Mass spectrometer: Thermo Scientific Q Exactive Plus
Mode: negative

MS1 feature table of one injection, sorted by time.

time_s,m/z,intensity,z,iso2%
1053,84.9907,8.2e5,-,-
1053,151.9965,2.5e5,1,-
1054,84.0090,7.6e5,1,-
1054,144.9235,6.2e5,-,-
1055,131.0362,7.4e4,-,-
1056,565.4586,2.2e5,1,8
1056,151.9966,2.5e5,-,-
1057,526.4478,7.4e4,1,10
1058,84.0091,8.8e5,-,-
1058,151.9966,2.4e5,-,-
1059,84.9907,5.7e5,-,-
1059,144.9234,7.6e5,-,-
1059,116.9209,1.7e5,-,-
1059,99.9258,1.3e5,-,-
1059,101.9338,1.0e5,-,-
1061,906.6687,1.8e5,1,17
1061,116.9209,1.6e5,-,-
1061,945.6641,1.3e5,1,19
1062,84.0091,9.2e5,-,-
1066,84.0091,9.1e5,-,-
1066,144.9235,8.5e5,-,-
1066,169.0255,2.8e5,1,-
1066,116.9209,1.8e5,-,-
1066,90.0097,9.7e4,1,-
1067,151.9965,2.7e5,-,-
1067,196.0364,1.9e5,-,-
1067,145.0520,1.7e5,1,-
1067,131.0363,1.5e5,-,-
1067,83.0251,1.0e5,-,-
1067,116.0254,9.7e4,-,-
1067,130.0410,9.5e4,-,-
1067,107.0363,9.1e4,-,-
1068,84.9908,6.4e5,-,-
1069,298.0058,3.1e5,1,-
1069,405.0042,1.3e5,-,-
1072,144.9235,8.3e5,-,-
1072,106.0410,7.0e5,-,-
1072,84.0091,8.2e5,-,-
1074,84.0091,8.5e5,-,-
1074,760.5801,5.1e5,1,13
1074,799.5923,4.0e5,1,13
1074,665.5475,1.8e5,1,11
1074,626.5366,1.0e5,1,8
1074,828.5698,8.3e4,1,14
1076,90.0097,2.5e5,-,-
1076,131.0361,1.7e5,-,-
1076,145.0516,1.5e5,-,-
1076,116.0254,1.2e5,-,-
1076,130.0410,9.5e4,-,-
1078,84.9907,7.2e5,-,-
1078,89.0244,1.3e5,-,-
1078,101.9337,1.5e5,-,-
1078,770.5648,1.1e5,1,14
1079,731.5314,1.3e5,1,-
1079,145.9836,1.0e5,-,-
1079,212.9895,9.8e4,-,-
1079,191.9892,7.9e4,-,-
1080,173.9785,2.9e5,-,-
1080,258.9949,2.0e5,1,-
1080,365.9931,1.8e5,1,-
1080,84.9907,9.3e5,1,-
1080,151.9965,6.8e5,1,-
1080,326.9823,3.2e5,1,-
1080,394.9696,2.1e5,1,-
1080,433.9806,1.2e5,1,-
1080,462.9572,1.2e5,-,-
1080,241.9660,1.1e5,-,-
1080,530.9445,7.6e4,-,-
1080,80.0118,7.4e4,-,-
1080,501.9682,7.2e4,1,-
1081,141.9238,9.3e5,1,-
1081,229.9010,6.4e5,-,-
1081,113.9262,5.9e5,-,-
1081,102.9320,5.8e5,-,-
1081,142.9290,5.8e5,-,-
1081,93.0094,5.1e5,-,-
1081,135.9710,4.6e5,-,-
1081,139.9446,3.8e5,-,-
1081,98.9491,3.7e5,-,-
1081,117.9191,3.6e5,-,-
1081,132.9232,2.8e5,-,-
1081,125.9288,2.8e5,-,-
1081,248.9732,2.5e5,-,-
1081,109.9339,2.2e5,-,-
1081,110.9757,2.1e5,-,-
1081,372.9488,2.0e5,-,-
1081,118.0046,1.9e5,-,-
1081,184.9344,1.9e5,-,-
1081,121.0044,1.8e5,-,-
1081,251.9219,1.5e5,-,-
1081,212.9372,1.4e5,-,-
1081,343.9724,1.1e5,-,-
1081,275.9848,1.1e5,-,-
1081,181.9400,8.8e4,-,-
1081,411.9598,8.7e4,-,-
1081,97.9313,8.7e4,-,-
1082,152.9782,6.0e5,-,-
1082,168.9867,5.8e5,-,-
1082,135.8948,5.4e5,-,-
1082,219.9840,4.1e5,-,-
1082,225.0129,3.2e5,-,-
1082,280.8983,2.5e5,-,-
1082,265.9508,2.5e5,-,-
1082,212.9110,2.2e5,-,-
1082,536.3055,2.0e5,1,-
1082,256.9974,1.9e5,-,-
1082,186.0020,1.4e5,-,-
1082,199.0071,1.4e5,-,-
1082,201.9969,1.3e5,-,-
1082,495.2792,1.1e5,-,-
1082,124.9968,1.0e5,-,-
1082,550.2833,8.0e4,-,-
1082,122.9756,7.6e4,-,-
1082,140.9863,7.5e4,-,-
1083,479.2839,9.2e5,1,-
1083,293.1794,8.6e5,1,-
1083,388.2530,7.7e5,1,-
1083,311.1688,7.1e5,1,-
1083,119.9470,7.0e5,-,-
1083,493.3360,5.7e5,1,-
1083,794.5328,5.4e5,1,-
1083,390.2687,4.2e5,-,-
1083,479.3200,3.9e5,1,-
1083,308.1378,3.3e5,-,-
1083,462.2687,3.2e5,1,-
1083,141.9677,2.8e5,-,-
1083,497.2946,2.6e5,1,-
1083,121.9441,2.5e5,-,-
1083,232.9315,2.4e5,-,-
1083,297.1532,2.4e5,-,-
1083,316.1353,2.4e5,-,-
1083,309.1743,2.2e5,-,-
1083,750.5518,1.8e5,-,-
1083,337.2058,1.8e5,-,-
1083,270.9429,1.7e5,-,-
1083,812.5435,1.7e5,1,-
1083,491.3204,1.7e5,-,-
1083,321.2106,1.3e5,-,-
1083,778.5371,1.3e5,1,-
1083,736.5194,1.2e5,1,57
1083,588.4666,1.2e5,-,-
1083,287.0082,1.1e5,-,-
1083,762.5569,1.1e5,-,-
1083,143.9648,1.1e5,-,-
1083,353.2008,1.1e5,-,-
1083,721.5026,1.0e5,-,-
1083,376.2528,9.7e4,-,-
1083,507.3151,9.4e4,-,-
1083,323.9094,8.7e4,-,-
1083,513.2897,8.4e4,-,-
1083,760.5410,8.2e4,1,-
1083,552.3008,8.0e4,-,-
1083,381.2320,7.8e4,-,-
1083,878.6529,7.3e4,-,-
1083,904.6714,7.2e4,-,-
1084,355.9591,9.0e5,-,-
1084,287.9716,8.7e5,-,-
1084,308.9164,7.8e5,-,-
1084,170.9444,6.9e5,-,-
1084,367.9066,6.7e5,-,-
1084,533.2923,6.6e5,1,-
1084,423.9466,6.0e5,-,-
1084,376.9036,5.0e5,-,-
1084,491.9342,4.7e5,-,-
1084,173.9263,4.5e5,-,-
1084,333.9383,4.0e5,-,-
1084,559.9212,3.5e5,-,-
1084,435.8937,3.1e5,-,-
1084,401.9256,3.1e5,-,-
1084,690.5085,2.9e5,1,-
1084,493.2942,2.7e5,1,-
1084,601.2797,2.7e5,-,-
1084,108.0067,2.6e5,-,-
1084,220.9659,2.6e5,-,-
1084,627.9086,2.4e5,-,-
1084,714.5085,2.4e5,1,-
1084,467.2782,2.3e5,1,-
1084,509.2913,2.1e5,-,-
1084,172.9414,2.0e5,-,-
1084,469.9134,2.0e5,-,-
1084,129.9365,2.0e5,-,-
1084,345.9302,1.9e5,-,-
1084,433.3455,1.7e5,-,-
1084,537.9016,1.7e5,-,-
1084,325.9066,1.6e5,-,-
1084,137.0357,1.5e5,-,-
1084,229.9374,1.4e5,-,-
1084,277.9427,1.2e5,-,-
1084,549.2875,1.0e5,-,-
1084,828.5697,1.0e5,-,-
1084,922.6697,1.0e5,-,-
1084,333.1356,9.8e4,-,-
1084,233.9307,9.3e4,-,-
1084,716.5234,8.1e4,-,-
1084,393.1721,7.3e4,-,-
1084,547.2718,7.2e4,-,-
1084,136.8632,7.8e5,-,-
1084,810.5746,4.8e5,1,-
1084,155.8744,3.8e5,-,-
1084,326.9036,3.3e5,-,-
